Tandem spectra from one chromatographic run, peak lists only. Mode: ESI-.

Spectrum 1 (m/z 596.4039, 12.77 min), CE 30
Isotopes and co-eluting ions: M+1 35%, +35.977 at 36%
{"ms2": [[126.0181,0.28],[127.0500,0.33],[130.0862,0.38],[152.9946,1.00],[241.0115,0.28],[279.2338,0.60],[280.2362,0.29],[283.2397,0.65],[311.2949,0.18],[596.4028,0.64]]}

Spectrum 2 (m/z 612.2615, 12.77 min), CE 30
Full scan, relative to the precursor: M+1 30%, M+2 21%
{"ms2": [[116.9271,1.00],[117.9269,0.04],[255.2322,0.01]]}

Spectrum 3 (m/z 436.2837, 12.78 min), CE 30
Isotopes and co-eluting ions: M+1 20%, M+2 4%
{"ms2": [[78.9574,0.35],[140.0105,0.50],[152.9945,0.06],[196.0373,1.00],[197.0407,0.03],[239.2378,0.39],[240.2425,0.04],[269.0340,0.05],[375.2310,0.13],[436.2841,0.91]]}

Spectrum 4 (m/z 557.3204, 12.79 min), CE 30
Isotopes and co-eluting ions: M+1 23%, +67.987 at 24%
{"ms2": [[61.9868,1.00],[152.9948,0.05],[255.2322,0.06],[281.2501,0.04]]}

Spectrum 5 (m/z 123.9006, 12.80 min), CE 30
{"ms2": [[66.0334,0.12],[68.9965,0.03],[78.0332,0.02],[80.0488,0.08],[82.0283,0.06],[94.0284,0.81],[95.0123,0.09],[96.0440,0.20],[122.0235,0.03],[123.9007,1.00]]}

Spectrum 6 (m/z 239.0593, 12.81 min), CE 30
{"ms2": [[91.0205,0.08],[194.9054,0.01],[223.0280,1.00],[224.0283,0.12]]}

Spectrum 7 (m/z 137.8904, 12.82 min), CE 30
{"ms2": [[65.9967,0.07],[92.0129,0.02],[93.0331,0.39],[94.0283,0.08],[94.0362,0.02],[99.9243,0.10],[109.0030,0.43],[110.0231,0.02],[111.0188,0.02],[137.8904,1.00]]}

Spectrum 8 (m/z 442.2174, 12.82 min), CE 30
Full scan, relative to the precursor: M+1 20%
{"ms2": [[214.0565,0.03],[327.1905,1.00],[328.1934,0.11]]}

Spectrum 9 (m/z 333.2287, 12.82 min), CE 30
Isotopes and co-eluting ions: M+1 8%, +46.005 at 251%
{"ms2": [[154.9462,0.40],[155.9457,0.02],[172.9567,0.09],[175.1160,0.02],[265.1483,0.02],[275.1510,1.00],[276.1517,0.15],[287.0449,0.03],[297.1113,0.02],[333.2294,1.00]]}

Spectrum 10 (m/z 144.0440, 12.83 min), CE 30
{"ms2": [[74.0231,0.03],[99.9242,0.15],[100.0752,0.03],[100.9244,0.08],[100.9320,0.05],[101.9227,0.16],[101.9287,0.03],[115.9193,1.00],[116.9272,0.03],[144.0443,0.36]]}

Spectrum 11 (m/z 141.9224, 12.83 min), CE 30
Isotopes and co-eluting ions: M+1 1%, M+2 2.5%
{"ms2": [[99.9243,1.00],[100.9244,0.08],[109.9325,0.13],[141.9225,0.13]]}

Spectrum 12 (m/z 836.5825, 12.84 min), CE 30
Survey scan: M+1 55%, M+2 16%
{"ms2": [[78.9575,0.16],[152.9947,0.29],[229.1963,0.17],[283.2432,0.63],[283.2664,0.26],[284.2705,0.22],[327.2332,1.00],[328.2356,0.13],[448.3209,0.15],[466.3304,0.53]]}

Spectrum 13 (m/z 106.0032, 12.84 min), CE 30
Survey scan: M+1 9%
{"ms2": [[59.0121,0.37],[65.0128,0.18],[72.9913,1.00],[75.0070,0.40]]}

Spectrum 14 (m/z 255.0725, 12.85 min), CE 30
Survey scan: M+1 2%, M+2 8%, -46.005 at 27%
{"ms2": [[211.2059,1.00]]}

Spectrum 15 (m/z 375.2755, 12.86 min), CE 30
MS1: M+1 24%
{"ms2": [[56.0552,0.92],[96.9695,1.00],[101.9954,0.94],[138.1358,0.96]]}

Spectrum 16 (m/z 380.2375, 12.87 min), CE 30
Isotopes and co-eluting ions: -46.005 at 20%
{"ms2": [[81.0692,0.02],[87.8798,0.02],[133.0706,0.02],[164.1913,0.02],[275.1513,0.27],[276.1531,0.10],[333.2293,1.00],[334.1933,0.03],[334.2312,0.57],[335.2303,0.12]]}

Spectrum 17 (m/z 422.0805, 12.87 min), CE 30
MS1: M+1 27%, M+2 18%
{"ms2": [[61.9868,1.00],[94.9792,0.02],[205.1592,0.17]]}

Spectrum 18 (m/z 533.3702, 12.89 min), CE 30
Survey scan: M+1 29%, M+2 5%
{"ms2": [[59.0123,1.00],[85.0279,0.61],[127.1115,0.09],[153.1272,0.05],[255.2329,0.22],[256.2360,0.08],[257.1760,0.26],[274.8808,0.07],[275.1869,0.49],[317.1983,0.10]]}

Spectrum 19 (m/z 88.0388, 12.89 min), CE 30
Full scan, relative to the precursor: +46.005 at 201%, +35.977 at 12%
{"ms2": [[59.0123,0.06],[71.0122,0.03],[88.0388,1.00]]}

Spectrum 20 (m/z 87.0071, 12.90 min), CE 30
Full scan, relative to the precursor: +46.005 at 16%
{"ms2": [[59.0120,0.07],[67.6284,0.03],[77.6877,0.03],[87.0071,1.00]]}

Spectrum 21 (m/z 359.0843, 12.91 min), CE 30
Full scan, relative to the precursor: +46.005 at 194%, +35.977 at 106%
{"ms2": [[94.9789,0.03],[208.9754,0.13],[210.9550,0.06],[226.9864,1.00],[227.9872,0.10],[244.9977,0.03],[251.0242,0.09],[269.0342,0.74],[270.0364,0.05],[323.2055,0.06]]}

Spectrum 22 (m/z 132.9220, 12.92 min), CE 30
{"ms2": [[71.0122,0.03],[72.9913,0.02],[87.0070,0.01],[90.0084,0.06],[99.9241,0.03],[107.0349,0.04],[115.0021,0.06],[115.9193,1.00],[116.9193,0.08],[132.9213,0.12]]}

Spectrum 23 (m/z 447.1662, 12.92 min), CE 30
{"ms2": [[135.0435,0.01],[154.9459,0.01],[251.0225,0.02],[269.0342,1.00],[270.0350,0.12],[287.0452,0.05],[330.9798,0.01],[383.1207,0.01],[401.1297,0.03]]}

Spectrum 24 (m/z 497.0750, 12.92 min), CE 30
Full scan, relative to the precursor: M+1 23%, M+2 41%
{"ms2": [[61.9865,0.11],[106.8987,0.12],[152.8664,0.15],[152.9944,0.19],[220.0099,0.12],[274.8804,1.00],[346.9225,0.22],[388.9713,0.18],[461.0949,0.47]]}

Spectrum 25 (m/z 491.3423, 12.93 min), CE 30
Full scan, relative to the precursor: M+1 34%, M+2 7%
{"ms2": [[175.1156,0.02],[433.2635,1.00],[434.2656,0.18]]}

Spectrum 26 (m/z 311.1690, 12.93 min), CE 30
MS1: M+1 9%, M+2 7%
{"ms2": [[57.9466,0.01],[101.9534,0.01],[134.0460,0.08],[197.0281,0.01],[237.9897,0.01],[293.2155,0.01],[311.1693,1.00]]}

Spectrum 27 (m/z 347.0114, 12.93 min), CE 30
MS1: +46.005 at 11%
{"ms2": [[61.0128,0.02],[134.1648,0.03],[182.1370,0.03],[199.2295,0.02],[214.9137,0.31],[329.0014,0.27],[334.9756,0.03],[347.0115,1.00]]}

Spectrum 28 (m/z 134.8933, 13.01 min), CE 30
{"ms2": [[92.0239,0.04],[99.9242,0.01],[134.8933,1.00]]}

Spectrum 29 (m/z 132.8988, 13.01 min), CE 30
{"ms2": [[71.0120,0.03],[72.9913,0.01],[90.0082,0.08],[99.9243,0.02],[107.0348,0.05],[115.0021,0.04],[115.9193,0.96],[116.9194,0.07],[132.8988,1.00]]}

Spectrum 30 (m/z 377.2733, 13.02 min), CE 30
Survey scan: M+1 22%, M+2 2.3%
{"ms2": [[51.8860,0.19],[66.2092,0.17],[75.8332,0.23],[92.6725,1.00],[93.7774,0.21],[108.6375,0.20],[118.8175,0.20],[131.5276,0.21],[273.9630,0.21],[331.2664,0.22]]}

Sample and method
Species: Mus musculus
Acquired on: Thermo Q Exactive Orbitrap
Study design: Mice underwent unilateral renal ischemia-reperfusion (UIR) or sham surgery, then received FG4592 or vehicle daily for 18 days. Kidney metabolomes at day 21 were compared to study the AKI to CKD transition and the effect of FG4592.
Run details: treatment: unilateral ischemia-reperfusion (UIR); time: day 21 after surgery; strain: C57BL/6; method: negative mode; material: kidney
Study: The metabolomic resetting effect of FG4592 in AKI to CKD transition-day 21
